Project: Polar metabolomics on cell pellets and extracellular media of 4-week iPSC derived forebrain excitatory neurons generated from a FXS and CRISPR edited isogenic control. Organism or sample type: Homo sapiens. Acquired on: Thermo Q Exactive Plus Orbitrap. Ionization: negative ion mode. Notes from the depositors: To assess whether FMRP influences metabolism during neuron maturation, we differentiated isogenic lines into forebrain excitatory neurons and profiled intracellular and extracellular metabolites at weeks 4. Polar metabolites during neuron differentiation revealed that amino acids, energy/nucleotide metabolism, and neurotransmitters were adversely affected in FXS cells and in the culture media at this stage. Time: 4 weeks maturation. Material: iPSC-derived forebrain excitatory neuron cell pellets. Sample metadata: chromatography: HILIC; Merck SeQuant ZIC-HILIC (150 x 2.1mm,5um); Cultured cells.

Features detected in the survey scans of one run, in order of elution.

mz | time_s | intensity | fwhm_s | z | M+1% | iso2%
182.047 | 726 | 8.6e4 | 29 | - | - | -
92.032 | 726 | 8.4e4 | 33 | - | - | -
219.088 | 726 | 8.3e4 | 26 | - | - | -
244.084 | 726 | 8.3e4 | 3 | - | - | -
94.040 | 726 | 8.1e4 | 32 | - | - | -
74.992 | 728 | 1.8e5 | 71 | - | - | -
176.082 | 728 | 1.5e5 | 25 | - | - | -
78.958 | 729 | 4.9e5 | 16 | - | - | -
154.946 | 729 | 4.4e5 | 67 | - | - | -
173.957 | 729 | 1.4e5 | 67 | - | - | -
232.925 | 733 | 1.7e5 | 61 | - | - | -
174.954 | 733 | 1.1e5 | 55 | - | - | -
94.003 | 735 | 9.9e4 | 12 | - | - | -
117.020 | 736 | 8.2e4 | 10 | - | - | -
140.965 | 736 | 8.0e4 | 78 | - | - | -
323.146 | 738 | 8.4e4 | 14 | 1 | 11 | -
209.009 | 742 | 3.9e5 | 16 | - | - | -
165.018 | 744 | 1.9e5 | 22 | - | - | -
284.041 | 745 | 1.6e5 | 10 | 1 | 16 | -
216.051 | 746 | 2.9e5 | 10 | - | - | -
111.008 | 746 | 2.4e5 | 16 | - | - | -
447.943 | 746 | 1.1e5 | 8 | 1 | 18 | 35
146.045 | 746 | 8.8e4 | 22 | - | - | -
358.019 | 746 | 8.1e4 | 10 | - | - | -
364.027 | 747 | 2.4e5 | 13 | 1 | 16 | -
685.098 | 747 | 9.1e4 | 9 | 1 | 26 | -
663.116 | 748 | 1.9e5 | 7 | 1 | 25 | 6
440.022 | 748 | 1.6e5 | 12 | 1 | 10 | -
159.527 | 748 | 1.6e5 | 13 | - | - | -
424.037 | 748 | 1.2e5 | 9 | 1 | 16 | -
225.089 | 748 | 1.1e5 | 10 | - | - | -
386.009 | 748 | 1.0e5 | 13 | - | - | -
173.008 | 748 | 9.8e4 | 13 | - | - | -
419.988 | 748 | 9.5e4 | 7 | 1 | 31 | -
92.024 | 749 | 6.4e5 | 7 | - | - | -
132.019 | 749 | 8.3e4 | 7 | - | - | -
136.051 | 751 | 6.6e5 | 10 | 1 | 9 | -
462.005 | 751 | 1.1e5 | 16 | - | - | -
137.046 | 751 | 9.1e4 | 17 | - | - | -
146.054 | 751 | 8.8e4 | 9 | - | - | -
158.035 | 751 | 8.5e4 | 9 | - | - | -
195.905 | 755 | 1.2e5 | 103 | - | - | -
272.884 | 755 | 1.1e5 | 31 | - | - | -
319.064 | 755 | 1.1e5 | 12 | - | - | -
151.117 | 755 | 9.8e4 | 19 | - | - | -
76.969 | 757 | 5.3e5 | 208 | - | - | -
313.186 | 757 | 1.2e5 | 13 | - | - | -
185.090 | 757 | 9.0e4 | 16 | - | - | -
154.946 | 758 | 4.8e5 | 28 | - | - | -
228.089 | 760 | 1.8e5 | 3 | - | - | -
89.013 | 760 | 1.5e5 | 15 | - | - | -
213.089 | 760 | 1.5e5 | 20 | - | - | -
135.030 | 760 | 1.4e5 | 10 | - | - | -
255.100 | 760 | 1.1e5 | 4 | - | - | -
213.078 | 760 | 1.1e5 | 23 | - | - | -
172.051 | 760 | 1.0e5 | 25 | - | - | -
241.084 | 760 | 1.0e5 | 6 | - | - | -
155.035 | 760 | 9.7e4 | 13 | - | - | -
232.084 | 760 | 9.5e4 | 3 | - | - | -
115.029 | 760 | 9.3e4 | 13 | - | - | -
242.105 | 760 | 8.3e4 | 6 | - | - | -
267.100 | 760 | 8.0e4 | 7 | - | - | -
78.958 | 761 | 4.2e5 | 35 | - | - | -
132.019 | 767 | 1.1e5 | 4 | - | - | -
117.928 | 767 | 1.0e5 | 93 | - | - | -
101.023 | 773 | 5.7e5 | 9 | - | - | -
130.040 | 774 | 7.2e5 | 7 | - | - | -
121.051 | 774 | 7.0e5 | 7 | - | - | -
92.024 | 774 | 6.7e5 | 6 | - | - | -
133.051 | 774 | 6.5e5 | 7 | - | - | -
157.051 | 774 | 6.3e5 | 6 | - | - | -
171.067 | 774 | 6.3e5 | 20 | - | - | -
159.067 | 774 | 6.1e5 | 7 | - | - | -
150.066 | 774 | 5.0e5 | 7 | - | - | -
90.008 | 774 | 5.0e5 | 20 | - | - | -
175.062 | 774 | 4.8e5 | 7 | - | - | -
147.067 | 774 | 4.3e5 | 7 | - | - | -
108.019 | 774 | 4.3e5 | 7 | - | - | -
107.024 | 774 | 4.2e5 | 6 | - | - | -
186.078 | 774 | 4.2e5 | 7 | - | - | -
189.078 | 774 | 4.0e5 | 6 | - | - | -
93.008 | 774 | 3.9e5 | 7 | - | - | -
110.035 | 774 | 3.8e5 | 7 | - | - | -
187.062 | 774 | 3.6e5 | 20 | - | - | -
149.046 | 774 | 3.5e5 | 20 | - | - | -
144.056 | 774 | 3.4e5 | 20 | - | - | -
202.073 | 774 | 3.2e5 | 6 | - | - | -
125.035 | 774 | 3.1e5 | 9 | - | - | -
177.077 | 774 | 3.0e5 | 7 | - | - | -
173.046 | 774 | 3.0e5 | 20 | - | - | -
146.035 | 774 | 2.9e5 | 6 | - | - | -
119.024 | 774 | 2.9e5 | 6 | - | - | -
116.024 | 774 | 2.7e5 | 6 | - | - | -
198.078 | 774 | 2.6e5 | 20 | - | - | -
138.066 | 774 | 2.4e5 | 7 | - | - | -
173.083 | 774 | 2.3e5 | 7 | - | - | -
216.089 | 774 | 2.3e5 | 20 | - | - | -
210.078 | 774 | 2.2e5 | 20 | - | - | -
184.062 | 774 | 2.1e5 | 7 | - | - | -
152.046 | 774 | 2.1e5 | 7 | - | - | -
214.073 | 774 | 2.0e5 | 20 | - | - | -
164.046 | 774 | 2.0e5 | 7 | - | - | -
139.050 | 774 | 2.0e5 | 20 | - | - | -
190.073 | 774 | 1.9e5 | 7 | - | - | -
123.019 | 774 | 1.9e5 | 20 | - | - | -
108.055 | 774 | 1.9e5 | 20 | - | - | -
150.030 | 774 | 1.9e5 | 20 | - | - | -
183.067 | 774 | 1.7e5 | 7 | - | - | -
174.067 | 774 | 1.7e5 | 20 | - | - | -
114.018 | 774 | 1.6e5 | 35 | - | - | -
205.073 | 774 | 1.5e5 | 7 | - | - | -
200.094 | 774 | 1.5e5 | 20 | - | - | -
212.094 | 774 | 1.5e5 | 20 | - | - | -
138.030 | 774 | 1.5e5 | 7 | - | - | -
120.019 | 774 | 1.4e5 | 7 | - | - | -
119.060 | 774 | 1.4e5 | 20 | - | - | -
204.089 | 774 | 1.3e5 | 20 | - | - | -
110.043 | 774 | 1.3e5 | 9 | - | - | -
140.046 | 774 | 1.3e5 | 7 | - | - | -
203.093 | 774 | 1.2e5 | 7 | - | - | -
191.093 | 774 | 1.2e5 | 6 | - | - | -
135.030 | 774 | 1.2e5 | 6 | - | - | -
177.041 | 774 | 1.2e5 | 6 | - | - | -
162.078 | 774 | 1.2e5 | 13 | - | - | -
135.067 | 774 | 1.1e5 | 13 | - | - | -
151.062 | 774 | 1.1e5 | 6 | - | - | -
165.077 | 774 | 1.1e5 | 6 | - | - | -
158.071 | 774 | 1.0e5 | 20 | - | - | -
135.019 | 774 | 9.4e4 | 7 | - | - | -
149.035 | 774 | 9.3e4 | 22 | - | - | -
153.030 | 774 | 9.0e4 | 20 | - | - | -
94.003 | 774 | 8.9e4 | 7 | - | - | -
147.055 | 774 | 8.6e4 | 22 | - | - | -
228.089 | 776 | 2.0e5 | 6 | - | - | -
188.057 | 776 | 1.9e5 | 31 | - | - | -
225.089 | 776 | 1.8e5 | 6 | - | - | -
159.030 | 776 | 1.6e5 | 6 | - | - | -
147.030 | 776 | 1.4e5 | 7 | - | - | -
226.073 | 776 | 1.2e5 | 6 | - | - | -
255.100 | 776 | 1.1e5 | 3 | - | - | -
241.084 | 776 | 1.1e5 | 6 | - | - | -
240.089 | 776 | 9.5e4 | 6 | - | - | -
243.100 | 776 | 9.1e4 | 6 | - | - | -
230.105 | 776 | 9.1e4 | 6 | - | - | -
224.094 | 776 | 8.6e4 | 3 | - | - | -
230.068 | 776 | 8.3e4 | 6 | - | - | -
293.063 | 781 | 9.2e4 | 17 | - | - | -
154.946 | 783 | 5.2e5 | 25 | - | - | -
78.958 | 783 | 3.3e5 | 7 | - | - | -
179.124 | 783 | 3.0e5 | 22 | - | - | -
195.086 | 783 | 2.5e5 | 23 | - | - | -
173.957 | 783 | 2.0e5 | 92 | - | - | -
174.954 | 783 | 1.5e5 | 134 | - | - | -
235.079 | 783 | 1.2e5 | 20 | - | - | -
178.059 | 783 | 1.0e5 | 15 | - | - | -
232.925 | 783 | 2.1e5 | 151 | - | - | -
101.023 | 784 | 5.7e5 | 9 | - | - | -
131.081 | 784 | 4.1e5 | 22 | 1 | 6 | -
75.007 | 784 | 3.1e5 | 16 | - | - | -
76.969 | 786 | 5.2e5 | 20 | - | - | -
96.968 | 792 | 6.9e5 | 26 | - | - | -
128.034 | 792 | 4.3e5 | 13 | - | - | -
122.035 | 793 | 7.2e5 | 10 | - | - | -
131.035 | 793 | 6.0e5 | 6 | - | - | -
148.051 | 793 | 6.0e5 | 10 | - | - | -
134.035 | 793 | 5.1e5 | 10 | - | - | -
118.040 | 793 | 4.9e5 | 10 | - | - | -
136.051 | 793 | 4.9e5 | 6 | - | - | -
92.024 | 793 | 4.5e5 | 10 | - | - | -
133.051 | 793 | 4.0e5 | 10 | - | - | -
175.062 | 793 | 3.7e5 | 10 | - | - | -
90.008 | 793 | 3.3e5 | 10 | - | - | -
159.067 | 793 | 3.2e5 | 10 | - | - | -
150.066 | 793 | 3.0e5 | 10 | - | - | -
93.008 | 793 | 2.9e5 | 4 | - | - | -
107.024 | 793 | 2.8e5 | 10 | - | - | -
162.066 | 793 | 2.7e5 | 10 | - | - | -
147.067 | 793 | 2.7e5 | 10 | - | - | -
189.077 | 793 | 2.6e5 | 10 | - | - | -
160.051 | 793 | 2.3e5 | 10 | - | - | -
108.019 | 793 | 2.3e5 | 10 | - | - | -
119.024 | 793 | 2.0e5 | 10 | - | - | -
177.077 | 793 | 1.8e5 | 10 | - | - | -
133.040 | 793 | 1.7e5 | 10 | - | - | -
216.089 | 793 | 1.7e5 | 10 | - | - | -
164.046 | 793 | 1.6e5 | 9 | - | - | -
198.078 | 793 | 1.6e5 | 10 | - | - | -
144.056 | 793 | 1.6e5 | 10 | - | - | -
146.071 | 793 | 1.5e5 | 10 | - | - | -
166.061 | 793 | 1.5e5 | 10 | - | - | -
188.057 | 793 | 1.4e5 | 4 | - | - | -
152.046 | 793 | 1.2e5 | 10 | - | - | -
184.062 | 793 | 1.2e5 | 10 | - | - | -
174.067 | 793 | 1.1e5 | 10 | - | - | -
138.030 | 793 | 1.1e5 | 10 | - | - | -
123.019 | 793 | 1.1e5 | 10 | - | - | -
228.089 | 793 | 1.0e5 | 3 | - | - | -
174.078 | 793 | 9.5e4 | 7 | - | - | -
183.067 | 793 | 9.5e4 | 9 | - | - | -
134.071 | 793 | 9.5e4 | 10 | - | - | -
